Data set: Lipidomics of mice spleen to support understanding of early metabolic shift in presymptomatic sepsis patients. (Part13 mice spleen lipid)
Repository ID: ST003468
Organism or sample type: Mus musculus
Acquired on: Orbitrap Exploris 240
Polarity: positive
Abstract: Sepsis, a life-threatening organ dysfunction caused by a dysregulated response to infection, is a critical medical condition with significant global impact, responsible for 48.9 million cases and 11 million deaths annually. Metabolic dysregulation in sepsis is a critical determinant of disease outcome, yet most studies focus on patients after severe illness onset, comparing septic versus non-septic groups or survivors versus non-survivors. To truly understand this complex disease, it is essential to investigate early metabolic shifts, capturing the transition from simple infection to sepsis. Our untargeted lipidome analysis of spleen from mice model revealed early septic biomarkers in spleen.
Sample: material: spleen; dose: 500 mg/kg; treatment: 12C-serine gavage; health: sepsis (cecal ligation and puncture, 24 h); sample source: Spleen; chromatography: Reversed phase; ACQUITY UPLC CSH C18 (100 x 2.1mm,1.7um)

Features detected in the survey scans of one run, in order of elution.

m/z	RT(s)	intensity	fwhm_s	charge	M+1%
764.058	189	2.5e5	3	-	-
725.611	189	2.5e5	5	-	-
769.574	189	3.0e6	4	1	48
341.305	189	2.7e6	4	1	22
746.595	189	2.7e6	6	-	-
736.597	189	2.7e6	3	2	103
770.535	189	2.2e6	4	1	50
791.548	189	2.1e6	3	1	45
818.566	189	1.7e6	3	1	49
397.272	189	1.7e6	4	1	22
741.583	189	1.5e6	4	1	50
1121.866	189	9.7e5	3	1	63
853.539	189	8.3e5	5	1	54
785.599	189	7.6e5	4	1	71
768.578	189	7.4e5	4	-	-
741.092	189	7.3e5	3	-	-
762.569	189	6.5e5	6	-	-
376.342	189	5.0e5	4	-	-
869.562	189	4.0e5	3	1	56
549.455	189	4.0e5	3	2	73
460.259	189	3.8e5	4	-	-
854.488	189	3.7e5	5	1	74
984.210	189	3.2e5	3	2	75
805.569	189	2.8e5	4	-	-
371.240	190	7.4e5	7	1	26
760.647	190	6.3e5	5	1	42
503.328	190	4.6e5	4	-	-
593.442	190	4.3e5	5	2	57
415.211	191	1.8e6	4	-	-
690.139	191	1.1e6	4	1	69
453.254	191	4.2e5	6	1	22
440.410	191	2.9e5	3	-	-
331.248	191	2.9e5	7	-	-
610.489	191	3.2e5	3	-	-
310.311	191	2.6e5	7	-	-
373.081	191	2.5e5	4	-	-
770.668	192	1.4e6	4	1	44
336.326	192	9.0e5	4	1	23
571.429	192	5.5e5	3	2	68
784.685	192	4.7e5	3	1	40
